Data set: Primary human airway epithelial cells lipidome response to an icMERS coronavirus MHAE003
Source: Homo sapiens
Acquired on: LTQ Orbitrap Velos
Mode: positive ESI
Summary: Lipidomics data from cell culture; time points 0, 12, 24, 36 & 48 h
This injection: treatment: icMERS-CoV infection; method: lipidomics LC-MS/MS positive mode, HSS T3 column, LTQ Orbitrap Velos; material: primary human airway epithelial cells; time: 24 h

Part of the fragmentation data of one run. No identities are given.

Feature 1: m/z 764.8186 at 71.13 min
95.0856 53
97.1010 100
141.9423 39
184.0703 43
189.1276 50
513.3675 39
517.8790 56
536.9731 52
599.6320 45
601.4510 47
608.6667 75
631.1988 40
746.8240 60

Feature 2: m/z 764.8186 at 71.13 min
689.1237 5
689.9626 8
711.9116 15
728.9663 6
730.0284 61
731.0017 4
746.0878 5
747.1566 48
748.0433 100
748.9598 4

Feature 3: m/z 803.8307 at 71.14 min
549.8794 4
609.0093 7
609.8782 63
730.0554 4
743.9763 10
746.1274 12
747.2463 9
747.9175 30
768.0623 13
769.0786 5
770.1863 4
772.0889 4
786.0461 100
787.0614 25

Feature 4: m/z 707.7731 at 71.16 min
245.2409 9
412.6604 6
577.9059 11
619.9434 10
622.7493 7
623.9036 11
650.3407 6
651.9406 14
671.4232 6
672.9647 17
675.7179 6
688.9637 58
689.9250 100
690.9396 71

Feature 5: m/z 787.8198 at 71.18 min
184.1784 18
552.8899 10
603.7347 6
729.0734 5
730.9747 6
731.9388 6
732.9794 15
747.0149 4
753.0520 11
756.0830 4
757.0714 6
770.1425 34
771.0779 100
772.0800 39

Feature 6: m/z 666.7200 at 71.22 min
282.3101 4
338.3768 13
339.3812 10
340.3828 5
352.3925 34
353.3959 38
354.3968 8
356.3875 84
357.3910 100
358.3941 26
647.7275 15
648.7266 6

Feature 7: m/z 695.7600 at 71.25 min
443.7775 8
564.8207 11
565.7846 9
578.8943 8
626.0472 7
635.8160 13
637.5822 9
639.1208 8
639.8325 23
660.7487 8
676.9195 36
677.8979 100
678.9092 42
679.7989 8

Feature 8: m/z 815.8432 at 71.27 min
184.1499 17
561.7692 7
609.9851 7
756.1023 9
758.0514 9
759.9799 34
772.1045 6
780.1403 17
784.1597 9
798.0481 100
799.0193 6
799.9412 8

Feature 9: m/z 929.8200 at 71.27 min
95.0854 78
106.9179 49
154.8678 36
184.0717 100
205.2533 41
280.0216 37
289.8156 36
496.0398 42
605.5413 69
629.5365 57
630.5416 56
750.7424 41
773.3314 38
868.6146 44

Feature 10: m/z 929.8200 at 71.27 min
603.8091 13
604.8077 42
605.7983 61
606.7998 33
628.8020 23
629.8058 29
630.8097 25
631.8785 8
873.0945 6
894.1012 7
895.1078 12
911.2386 18
912.1583 70
913.1371 100

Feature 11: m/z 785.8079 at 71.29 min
449.6531 5
533.6799 5
561.6944 4
603.7416 5
645.8604 5
673.0255 4
711.9290 7
728.0394 10
729.0143 4
729.9948 10
750.0577 10
766.9412 11
768.0300 100
768.9961 7

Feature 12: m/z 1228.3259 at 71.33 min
608.9152 100
620.8809 85
624.8500 27
625.8075 39
639.8145 17
652.7969 25
653.8345 39
666.1127 12
666.8145 30
667.7897 25
1168.4083 22
1192.4581 13
1210.4004 31
1211.0186 16

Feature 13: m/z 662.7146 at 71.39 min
357.4355 11
602.8219 5
604.7322 10
606.6999 6
607.6638 5
617.0380 5
620.8936 7
626.8448 7
627.8876 8
630.8975 5
633.0038 5
643.9382 11
644.8860 100
645.8446 54

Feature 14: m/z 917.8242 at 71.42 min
579.7857 10
603.6603 21
605.0893 13
616.8320 12
617.8284 13
618.8567 21
632.0057 9
860.1930 11
862.0905 25
871.2793 9
882.8456 22
899.2019 54
900.1610 100
901.0601 81

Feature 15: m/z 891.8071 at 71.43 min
577.8228 27
578.7770 14
591.8590 13
592.7418 20
603.7540 20
604.8318 11
605.7516 15
606.8634 12
618.9141 10
836.0734 42
857.1490 10
873.2444 49
874.1708 100
875.1504 42

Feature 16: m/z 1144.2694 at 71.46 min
538.7809 16
557.9449 13
582.6299 22
583.6721 21
604.8932 31
727.1646 13
874.1774 13
892.7729 18
1012.5497 17
1042.3997 16
1084.4258 55
1085.3772 17
1108.8540 47
1126.4771 100

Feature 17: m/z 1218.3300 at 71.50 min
608.6680 49
609.6721 100
610.6757 52

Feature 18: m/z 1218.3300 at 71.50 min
608.9380 52
609.9227 100
610.8939 53

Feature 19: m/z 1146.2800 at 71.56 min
371.4052 7
538.8518 51
552.8655 15
581.0505 8
585.7661 14
595.0181 8
608.9242 100
813.1536 6
1001.4021 6
1030.4385 7
1034.4746 6
1072.5068 6
1086.4872 18
1128.4080 45

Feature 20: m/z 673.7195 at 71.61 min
151.1058 9
421.7200 10
435.7061 8
449.6644 9
463.7591 9
477.7136 14
491.7425 10
505.8464 8
519.7594 11
533.7355 9
547.7520 13
561.8345 12
603.9413 8
655.9651 100

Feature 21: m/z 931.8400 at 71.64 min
602.7905 8
603.7572 16
604.7740 38
605.7483 46
606.7498 26
629.8002 13
630.8032 55
631.7707 80
632.7837 65
633.7798 11
897.1528 11
913.2325 11
914.1141 58
915.0834 100

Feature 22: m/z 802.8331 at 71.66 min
534.7108 7
536.7734 12
606.8255 8
608.8929 22
659.9657 11
745.0104 5
745.9548 5
746.9711 69
757.0630 6
768.0363 8
771.0969 20
773.1440 5
785.0500 100
785.9993 31

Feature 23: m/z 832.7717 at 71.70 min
147.9951 18
184.0728 65
187.1179 19
193.0917 17
215.1104 20
238.7897 17
338.6706 16
356.3867 23
576.6006 21
692.6964 19
789.8732 17
814.8721 100
822.2155 17
832.7623 32

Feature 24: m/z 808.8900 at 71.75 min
109.1011 81
118.8710 51
131.1309 66
196.8345 49
202.0311 46
251.8096 56
327.7600 50
443.4615 56
485.0876 61
501.0930 46
535.6069 64
600.3688 51
752.6063 100
790.8140 97

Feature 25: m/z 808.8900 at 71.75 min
749.9028 5
752.9938 6
753.9746 5
773.0950 8
774.0168 10
791.1047 100
792.1827 7

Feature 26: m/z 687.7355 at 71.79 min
449.6563 10
477.6804 12
491.7009 9
505.7444 13
533.7036 11
547.7453 13
561.7822 13
575.7820 17
589.8269 11
603.9298 12
617.7919 12
631.8630 13
669.0963 13
669.9171 100

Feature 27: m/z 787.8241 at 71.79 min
184.1367 11
728.0419 5
730.0059 10
731.9948 9
742.0376 5
746.0769 6
752.0166 16
756.0671 6
769.0823 20
770.0742 100
771.0803 10

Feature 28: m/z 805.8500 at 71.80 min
104.0079 5
123.1162 7
155.1591 5
175.1118 6
189.0902 7
217.1216 29
434.9251 5
441.3705 5
457.0467 4
520.5544 5
787.8600 9
805.8408 100

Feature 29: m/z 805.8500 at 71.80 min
189.1684 7
217.1194 11
259.2945 7
506.8987 7
537.7469 5
538.8013 5
595.8640 7
746.1854 7
750.0127 16
760.1942 9
771.0334 37
787.1885 6
788.0902 100
789.0154 71

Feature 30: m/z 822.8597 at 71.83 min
523.7362 15
549.6842 22
551.8103 11
577.8397 13
758.1621 15
765.1199 39
766.0492 83
767.1279 11
770.1219 13
787.0894 10
788.1399 14
805.0918 100
806.0820 71
808.1322 21

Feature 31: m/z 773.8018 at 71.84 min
633.0138 4
715.4591 4
716.1172 39
718.0137 5
724.0336 16
732.1544 5
738.0750 27
741.2355 6
742.0820 23
755.0887 20
756.0723 100
757.0405 10

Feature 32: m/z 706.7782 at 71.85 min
184.1331 6
285.3458 8
300.3735 15
650.8772 4
671.9651 4
688.0309 13
688.9777 62
689.9183 100

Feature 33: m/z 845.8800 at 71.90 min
561.7920 9
577.8532 6
608.9030 18
609.9164 100
660.8681 6
788.0114 5
790.0275 25
800.1364 4
810.1116 10
811.0959 5
814.1195 6
827.3372 12
828.1558 91
829.1173 13

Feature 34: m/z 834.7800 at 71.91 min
511.7744 10
535.7457 12
539.8141 15
549.8773 9
566.9186 14
567.8791 21
578.8075 11
589.7877 8
595.0403 9
803.1456 8
816.2477 35
817.1715 100
818.0598 34
820.0337 22

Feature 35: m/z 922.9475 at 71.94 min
113.0595 5
131.0697 8
754.6337 9
809.6893 16
810.6936 100
865.7529 5
866.7566 48

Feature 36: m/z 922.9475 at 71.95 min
810.9878 11
866.0913 20
867.0459 100
905.1912 5

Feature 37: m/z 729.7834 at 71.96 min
390.4386 12
391.3875 13
603.8568 5
610.9029 5
611.9065 9
645.9229 5
671.0288 6
671.9382 64
672.9375 7
687.9666 14
694.0110 7
710.9686 42
711.9491 100
712.8345 14

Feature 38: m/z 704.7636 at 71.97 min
184.1572 7
285.3210 5
630.8965 25
644.9749 8
646.9142 9
648.9822 8
658.9384 9
668.9870 8
669.9995 11
673.0388 5
686.0064 32
686.9625 99
687.9792 100
690.0170 6

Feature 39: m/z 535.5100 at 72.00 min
95.0856 14
97.1011 57
111.1165 24
296.3304 37
535.5123 100

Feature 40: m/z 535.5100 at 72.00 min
135.1644 24
295.3507 24
516.8743 26
517.6970 100

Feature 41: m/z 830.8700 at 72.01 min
576.8701 10
773.0675 6
774.9783 12
795.1561 9
799.1409 6
813.1348 100
814.1562 16

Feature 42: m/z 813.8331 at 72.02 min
477.7392 7
491.5970 6
519.7598 6
561.7373 6
631.8516 5
645.9814 7
687.8156 6
730.0240 6
753.9908 5
756.1149 7
757.8329 13
778.1511 9
795.1414 6
796.1118 100

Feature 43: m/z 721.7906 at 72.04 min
157.1008 20
184.0730 6
212.2366 5
216.2312 22
244.2628 10
272.2940 21
296.3296 10
300.3250 53
301.3282 11
328.3560 6
356.3875 35
357.3915 10
702.7853 8
721.7999 100

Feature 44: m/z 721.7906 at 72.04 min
646.9871 8
662.0168 14
665.0154 8
703.0825 85
704.0062 100
704.9415 80

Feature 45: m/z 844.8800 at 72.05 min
562.8339 6
587.7814 4
588.7847 5
590.8556 7
608.9159 100
659.7925 10
788.9818 14
810.1719 7
827.1752 58
828.1641 24

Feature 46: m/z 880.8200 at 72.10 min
552.6998 14
577.7264 26
578.7701 72
579.7538 100
580.7632 71
581.7660 71
605.7570 18
606.7734 65
607.7962 86
862.1156 10
863.1221 19
864.0973 23
865.1921 31
866.2267 14

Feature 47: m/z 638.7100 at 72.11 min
620.0168 100
621.0081 13

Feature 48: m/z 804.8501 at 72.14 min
507.8315 6
510.8356 15
520.8597 5
536.8294 12
548.9265 6
618.8572 7
692.0468 21
748.9751 12
759.3033 13
769.1653 9
770.1464 38
786.3737 18
787.1691 100
788.1475 82

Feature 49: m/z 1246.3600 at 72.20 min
608.6682 50
609.6718 100
610.6757 47
636.6993 48
637.7035 100
638.7068 55

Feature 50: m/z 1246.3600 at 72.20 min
608.9287 50
609.8943 88
610.8657 37
636.9478 51
637.9357 100
638.9174 52

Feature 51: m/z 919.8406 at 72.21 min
592.7758 11
603.8088 7
605.8778 7
619.8323 8
620.8450 17
632.8141 7
663.0548 6
864.0067 100
864.8540 6
884.3849 7
885.2288 7
901.2549 31
902.2268 58
903.1842 21

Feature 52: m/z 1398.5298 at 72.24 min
636.6993 13
637.7035 10
762.8411 84
763.8434 100

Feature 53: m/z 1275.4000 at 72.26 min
636.6992 32
637.7035 100
638.7065 95
639.7099 31

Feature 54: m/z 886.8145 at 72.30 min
109.1006 4
140.1427 9
184.0727 8
829.7886 25
830.7927 100
868.9139 8

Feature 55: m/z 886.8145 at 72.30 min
563.6947 6
603.7303 13
629.8198 6
830.0171 100
831.0416 97
868.1484 14
869.1727 40
870.1251 28

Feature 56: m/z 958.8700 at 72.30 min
602.7369 12
603.7324 15
604.7475 19
630.7672 27
631.7856 23
632.7581 28
633.7949 19
657.8011 30
658.8353 68
659.8213 56
660.7981 18
924.1372 12
941.1676 70
942.1040 100

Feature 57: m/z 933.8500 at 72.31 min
95.0855 100
96.0888 39
97.1011 50
109.1008 83
121.1002 41
123.1169 41
176.9535 39
606.6714 51
698.3181 46
707.2525 47
872.9440 48
877.7559 74
914.9890 72
915.8831 48

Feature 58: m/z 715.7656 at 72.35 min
193.2210 8
474.7174 11
475.6984 6
477.6713 8
505.7564 7
547.7258 7
561.7729 9
575.8904 6
589.8636 7
631.9208 8
646.0042 7
697.1259 18
697.9761 100
698.9192 6

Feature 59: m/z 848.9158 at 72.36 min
217.2657 8
549.7321 33
551.7971 13
575.7953 16
577.8021 28
791.1095 10
793.0427 12
794.0323 21
803.0732 9
813.1754 12
814.1567 36
830.2101 15
831.1740 100
832.1011 80

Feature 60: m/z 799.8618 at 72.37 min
547.6525 7
673.9619 5
687.0533 5
743.9874 7
768.1473 6
781.2163 6
782.0851 100
783.0397 9

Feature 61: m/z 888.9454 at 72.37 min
603.8534 18
604.8531 33
605.8126 35
606.7676 8
829.1388 5
831.2390 9
832.1045 28
833.0634 35
853.2186 7
854.2107 7
857.2457 5
870.1770 15
871.1895 100
872.1869 41

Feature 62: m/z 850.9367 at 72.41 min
97.1012 78
109.1007 97
123.1164 54
125.0947 53
135.0796 44
143.1061 72
409.8450 42
417.3293 42
449.5270 43
551.4940 56
577.5195 80
662.6973 42
786.6863 41
832.8695 100

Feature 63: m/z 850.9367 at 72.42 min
551.7331 10
577.7340 12
815.2708 9
816.1300 8
832.2798 6
833.1638 100
834.1433 7

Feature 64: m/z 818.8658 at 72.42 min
491.7082 11
519.7623 98
547.7573 9
550.8268 6
633.8102 11
706.0179 24
762.9772 27
772.1261 8
783.1099 8
784.1095 15
789.1440 13
800.1761 14
801.1365 100
802.0834 38

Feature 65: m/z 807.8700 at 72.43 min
173.1623 34
219.2298 16
773.2260 16
790.0416 91
791.1035 100

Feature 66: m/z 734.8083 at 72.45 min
716.4272 5
717.8561 100

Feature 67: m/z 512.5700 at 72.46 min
359.2724 100
424.3623 7
452.5381 8
454.3977 5
493.7859 5
494.6734 26

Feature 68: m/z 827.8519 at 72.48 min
351.3752 5
575.6285 13
617.9218 5
715.0520 5
768.0398 8
770.0775 10
771.0845 8
772.0959 8
782.2170 5
792.1711 9
809.2123 8
810.1340 100
811.1726 6

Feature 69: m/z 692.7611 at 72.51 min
510.6915 12
631.9788 9
646.9671 11
660.9236 8
674.0366 7
674.9985 77
675.9614 100

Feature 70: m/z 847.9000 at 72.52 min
217.2444 11
547.9558 10
548.8534 17
564.8232 12
565.7900 11
576.9371 10
590.7937 10
591.8163 15
662.9590 12
792.0719 23
813.0897 29
829.2511 22
830.1577 100
831.0895 66

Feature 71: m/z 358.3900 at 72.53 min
329.1903 5
338.9209 95
341.1906 100

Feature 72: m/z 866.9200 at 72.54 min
537.6791 20
551.7643 14
565.6948 100
579.7126 63
583.7452 7
585.8157 9
593.7410 90
607.7952 37
621.8094 27
809.0778 12
811.0886 9
848.1735 15
849.1525 55
850.1780 12

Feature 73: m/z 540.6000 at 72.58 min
106.9138 9
129.8667 6
156.9967 6
194.0957 6
206.7608 6
253.9347 6
268.1156 6
300.3251 36
301.3285 70
302.3319 34
326.7931 7
339.3769 9
340.3822 7
540.6047 100

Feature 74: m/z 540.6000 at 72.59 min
303.8816 12
340.6887 19
366.6887 20
368.7293 31
369.6754 29
385.6782 43
451.6945 12
452.6519 11
482.5898 28
483.8688 14
493.8416 23
507.2831 12
522.5793 100
523.5794 87

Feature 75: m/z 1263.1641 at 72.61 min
652.7885 21
653.8759 31
678.8975 11
679.8830 11
680.9647 14
703.9114 12
997.3533 12
1164.7186 17
1204.7328 36
1205.5896 13
1206.6217 20
1245.9139 87
1246.5969 100
1247.6327 11

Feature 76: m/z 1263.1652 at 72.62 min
561.7128 14
652.8334 100
680.9311 47
703.1296 24
1151.4073 20
1187.5981 17
1203.5050 12
1204.6267 12
1205.6641 26
1217.7003 12
1231.5425 12
1244.6831 26
1245.6664 84
1246.6960 16

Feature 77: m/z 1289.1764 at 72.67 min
587.0858 11
652.0407 27
652.9889 19
678.8763 13
680.8638 25
686.9537 14
709.0294 12
728.0815 19
1229.4530 29
1230.6542 16
1231.6776 21
1257.6670 15
1270.6036 15
1271.6201 100

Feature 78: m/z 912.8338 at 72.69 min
627.8127 22
628.6932 9
629.7624 22
655.7872 99
853.1694 8
854.1805 18
855.1846 16
856.0746 21
857.0906 18
876.2391 8
877.2540 10
894.2211 72
895.2003 100
896.1915 15

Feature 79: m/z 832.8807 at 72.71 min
106.9191 28
109.1012 38
151.1865 25
184.0726 52
203.1424 100
243.1737 58
244.0527 29
244.1760 32
266.8782 26
422.6818 32
539.5957 59
600.2595 32
602.3587 27
815.8812 46

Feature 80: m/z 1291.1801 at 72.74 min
610.8307 25
652.7347 42
678.7429 20
680.7859 55
730.8062 21
953.1786 17
1177.4380 24
1215.6193 17
1231.5939 30
1232.6262 16
1233.7194 21
1257.4198 17
1272.9535 35
1273.6166 100

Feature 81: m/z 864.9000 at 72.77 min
782.2605 4
800.1736 6
807.1399 72
808.1458 58
809.1606 8
812.2109 5
830.1464 10
832.9891 6
847.1228 100
848.1624 68
850.1823 8

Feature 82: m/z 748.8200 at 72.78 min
380.4617 14
565.0388 8
566.9192 14
714.0464 4
719.0157 4
730.1005 6
731.1091 100
732.0303 96

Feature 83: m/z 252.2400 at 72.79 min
138.1762 20
153.1824 34
155.1946 5
180.1935 100
180.8580 13

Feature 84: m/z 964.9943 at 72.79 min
95.0854 5
109.1007 5
113.0595 8
123.1166 5
131.0699 16
659.5959 7
681.5778 8
796.6797 9
851.7383 21
852.7424 100
907.8013 19
908.8044 53

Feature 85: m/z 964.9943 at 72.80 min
681.7974 10
682.7937 5
852.0330 6
853.0092 10
908.0947 65
909.0713 100
909.8844 5
946.2617 4
947.2340 9

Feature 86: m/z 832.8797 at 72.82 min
99.0801 25
117.9479 21
142.1218 27
184.0737 44
203.1389 72
223.2437 21
243.1742 76
278.2249 22
534.5849 24
538.5905 100
565.6533 24
792.8687 28
814.8721 46
829.1332 25

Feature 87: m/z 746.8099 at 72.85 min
184.1420 8
564.8416 100
605.7537 22
648.9917 5
672.9475 13
710.9722 7
728.0842 5
728.9923 60
729.9943 51

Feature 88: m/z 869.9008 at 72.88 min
337.4163 4
782.0726 5
796.1040 5
800.1207 4
810.0859 4
812.1448 11
813.1224 5
814.0792 8
824.1528 5
834.2240 10
840.1814 5
851.2234 9
852.1611 100
853.1516 9

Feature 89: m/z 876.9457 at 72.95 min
203.2283 7
575.7280 7
576.8179 8
577.7135 66
603.7526 29
605.7375 8
824.1499 9
841.1559 13
842.1631 53
845.1387 11
858.3760 38
859.1836 100
860.1348 58
862.0037 27

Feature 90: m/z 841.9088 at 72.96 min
184.1714 4
782.0909 4
784.1154 5
785.1084 5
786.1345 6
806.0992 6
810.2375 7
823.1969 10
824.1934 100
825.1766 9

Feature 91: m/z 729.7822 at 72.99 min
390.4442 9
435.6667 7
460.6809 14
461.7303 8
491.6904 8
519.7867 8
547.8038 9
604.0150 7
645.8860 8
671.9531 7
703.0575 16
711.0210 7
712.0146 100
712.9351 9
